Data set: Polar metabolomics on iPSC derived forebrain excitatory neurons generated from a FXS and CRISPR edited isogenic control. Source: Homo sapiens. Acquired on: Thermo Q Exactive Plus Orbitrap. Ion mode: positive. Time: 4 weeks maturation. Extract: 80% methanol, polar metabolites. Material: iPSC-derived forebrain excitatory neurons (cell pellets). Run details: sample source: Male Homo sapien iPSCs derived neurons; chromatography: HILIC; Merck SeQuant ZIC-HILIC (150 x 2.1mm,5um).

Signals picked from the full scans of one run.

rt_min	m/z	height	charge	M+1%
9.97	438.842	3.4e5	1	7
9.97	234.061	2.1e5	-	-
9.97	447.067	1.7e5	-	-
9.97	216.050	1.1e5	-	-
9.97	346.041	3.9e4	-	-
9.97	238.180	2.9e4	-	-
9.97	156.981	2.7e4	-	-
9.97	150.091	2.6e4	-	-
9.99	498.809	3.7e4	-	-
9.99	103.062	3.5e4	-	-
9.99	243.074	3.1e4	-	-
9.99	197.129	3.0e4	-	-
9.99	209.165	2.3e4	-	-
9.99	280.162	2.3e4	-	-
10.01	111.092	4.5e5	-	-
10.01	324.059	1.8e5	-	-
10.01	430.861	1.0e5	-	-
10.01	460.824	1.0e5	-	-
10.01	309.093	8.1e4	-	-
10.01	222.112	5.4e4	-	-
10.01	205.082	3.7e4	-	-
10.01	149.071	3.0e4	-	-
10.01	171.076	2.8e4	-	-
10.01	164.128	2.4e4	-	-
10.01	118.069	2.0e4	-	-
10.01	85.051	2.0e4	-	-
10.04	414.884	1.3e5	-	-
10.04	169.097	3.8e4	-	-
10.04	123.081	3.0e4	-	-
10.04	326.280	2.7e4	-	-
10.04	170.081	2.5e4	-	-
10.06	140.071	1.5e5	-	-
10.06	104.116	5.7e4	-	-
10.06	482.806	3.4e4	-	-
10.06	132.056	3.2e4	-	-
10.06	416.882	2.0e4	-	-
10.09	105.045	8.3e4	-	-
10.09	570.999	3.8e4	-	-
10.09	276.155	3.5e4	-	-
10.09	461.918	3.0e4	-	-
10.09	363.103	2.8e4	-	-
10.09	182.024	2.7e4	-	-
10.09	649.021	2.7e4	-	-
10.09	228.196	2.7e4	-	-
10.11	337.069	4.9e4	-	-
10.11	627.949	4.8e4	-	-
10.13	198.027	3.2e5	-	-
10.13	529.987	1.0e5	-	-
10.13	118.061	7.5e4	-	-
10.13	220.009	4.4e4	-	-
10.13	149.060	3.3e4	-	-
10.13	257.149	3.2e4	-	-
10.13	120.056	2.8e4	-	-
10.13	183.975	2.7e4	-	-
10.13	256.928	2.6e4	-	-
10.16	405.009	3.5e5	1	12
10.16	105.104	1.6e5	-	-
10.16	422.036	1.3e5	-	-
10.16	584.088	9.6e4	-	-
10.16	212.106	8.2e4	-	-
10.16	97.029	5.7e4	-	-
10.16	165.102	4.9e4	-	-
10.16	725.926	4.5e4	-	-
10.16	183.078	3.4e4	-	-
10.16	147.065	2.6e4	-	-
10.16	83.050	2.4e4	-	-
10.16	182.118	2.3e4	-	-
10.18	137.065	1.3e5	-	-
10.18	618.324	1.1e5	-	-
10.18	106.111	7.8e4	-	-
10.18	143.118	5.7e4	-	-
10.18	426.991	3.0e4	-	-
10.18	183.113	2.4e4	-	-
10.21	104.104	2.2e5	-	-
10.21	529.970	7.4e4	1	38
10.21	589.044	7.1e4	-	-
10.21	212.085	7.0e4	-	-
10.21	705.795	5.3e4	-	-
10.21	191.066	4.4e4	-	-
10.21	104.073	4.4e4	-	-
10.21	207.107	3.6e4	-	-
10.21	175.090	3.4e4	-	-
10.21	280.162	3.4e4	-	-
10.21	278.909	2.8e4	-	-
10.23	398.068	5.0e5	1	13
10.23	104.110	2.2e5	-	-
10.23	205.155	1.6e5	-	-
10.23	104.112	1.2e5	-	-
10.23	291.064	4.7e4	-	-
10.23	319.113	3.2e4	-	-
10.26	111.092	4.9e5	-	-
10.26	823.762	5.1e4	-	-
10.26	185.128	2.7e4	-	-
10.26	149.071	2.6e4	-	-
10.28	618.073	2.1e5	-	-
10.28	388.078	2.1e5	1	15
10.28	617.822	1.4e5	-	-
10.28	237.054	1.3e5	-	-
10.28	617.697	9.5e4	-	-
10.28	291.130	8.5e4	-	-
10.28	456.840	4.0e4	-	-
10.28	219.043	4.0e4	-	-
10.28	350.895	3.0e4	-	-
10.28	199.108	2.7e4	-	-
10.28	159.100	2.4e4	-	-
10.30	705.938	1.3e5	-	-
10.30	706.511	6.9e4	-	-
10.30	104.117	6.0e4	-	-
10.30	236.957	5.0e4	-	-
10.30	706.655	4.9e4	-	-
10.30	104.098	4.5e4	-	-
10.30	221.074	3.3e4	-	-
10.30	115.964	3.1e4	-	-
10.30	150.091	2.9e4	-	-
10.30	283.165	2.8e4	-	-
10.30	122.060	2.6e4	-	-
10.30	74.100	2.3e4	-	-
10.30	168.065	2.1e4	-	-
10.33	70.066	2.6e5	-	-
10.33	706.082	1.4e5	-	-
10.33	618.198	1.4e5	-	-
10.33	706.368	8.3e4	-	-
10.33	261.037	6.5e4	-	-
10.33	137.059	5.3e4	-	-
10.33	382.865	3.8e4	-	-
10.33	401.918	2.6e4	-	-
10.33	81.070	2.4e4	-	-
10.33	116.073	2.3e4	-	-
10.33	203.107	2.1e4	-	-
10.35	123.040	4.3e5	-	-
10.35	706.225	1.4e5	-	-
10.35	163.098	6.3e4	-	-
10.35	232.169	2.5e4	-	-
10.38	139.018	2.8e5	-	-
10.38	617.948	1.8e5	2	44
10.38	137.082	3.1e4	-	-
10.38	112.059	2.7e4	-	-
10.38	170.129	2.6e4	-	-
10.38	236.128	2.1e4	-	-
10.40	139.098	1.1e5	-	-
10.40	198.080	6.3e4	-	-
10.40	744.082	5.9e4	-	-
10.43	158.045	3.5e5	-	-
10.43	427.095	1.6e5	-	-
10.43	267.107	1.6e5	-	-
10.43	88.040	9.9e4	-	-
10.43	446.117	5.8e4	-	-
10.43	118.083	5.8e4	-	-
10.43	245.077	5.1e4	-	-
10.43	392.166	4.8e4	-	-
10.43	195.076	4.6e4	-	-
10.43	201.160	4.0e4	-	-
10.43	227.103	2.9e4	-	-
10.43	124.112	2.7e4	-	-
10.43	348.070	2.4e4	-	-
10.45	123.040	5.0e5	-	-
10.45	241.082	1.9e5	-	-
10.45	408.161	1.5e5	-	-
10.45	136.039	6.4e4	-	-
10.45	619.947	6.3e4	-	-
10.45	708.367	5.4e4	-	-
10.45	171.076	5.0e4	-	-
10.45	523.021	4.3e4	-	-
10.45	538.998	3.7e4	-	-
10.45	223.071	3.5e4	-	-
10.45	149.059	3.0e4	-	-
10.45	182.024	2.9e4	-	-
10.45	185.081	2.1e4	-	-
10.47	102.055	3.1e5	-	-
10.47	343.054	2.1e5	-	-
10.47	263.087	1.8e5	-	-
10.47	366.150	1.2e5	-	-
10.47	349.062	1.1e5	-	-
10.47	447.038	9.6e4	-	-
10.47	475.203	5.8e4	-	-
10.47	420.161	5.7e4	-	-
10.47	404.203	4.6e4	-	-
10.47	545.003	4.3e4	-	-
10.47	157.061	3.7e4	-	-
10.47	441.021	3.5e4	-	-
10.47	76.274	3.2e4	-	-
10.47	154.050	3.1e4	-	-
10.50	266.115	4.1e5	-	-
10.50	269.077	2.2e5	-	-
10.50	277.103	6.6e4	-	-
10.50	538.168	4.3e4	-	-
10.50	318.058	3.8e4	-	-
10.50	153.066	3.5e4	-	-
10.50	167.082	3.1e4	-	-
10.50	208.170	2.8e4	-	-
10.50	199.015	2.7e4	-	-
10.50	268.111	2.5e4	-	-
10.52	140.082	1.0e5	-	-
10.52	708.510	8.8e4	-	-
10.52	124.041	6.0e4	-	-
10.52	619.696	5.5e4	-	-
10.52	469.020	3.7e4	-	-
10.52	199.108	2.4e4	-	-
10.55	620.072	8.5e4	-	-
10.55	708.651	6.6e4	-	-
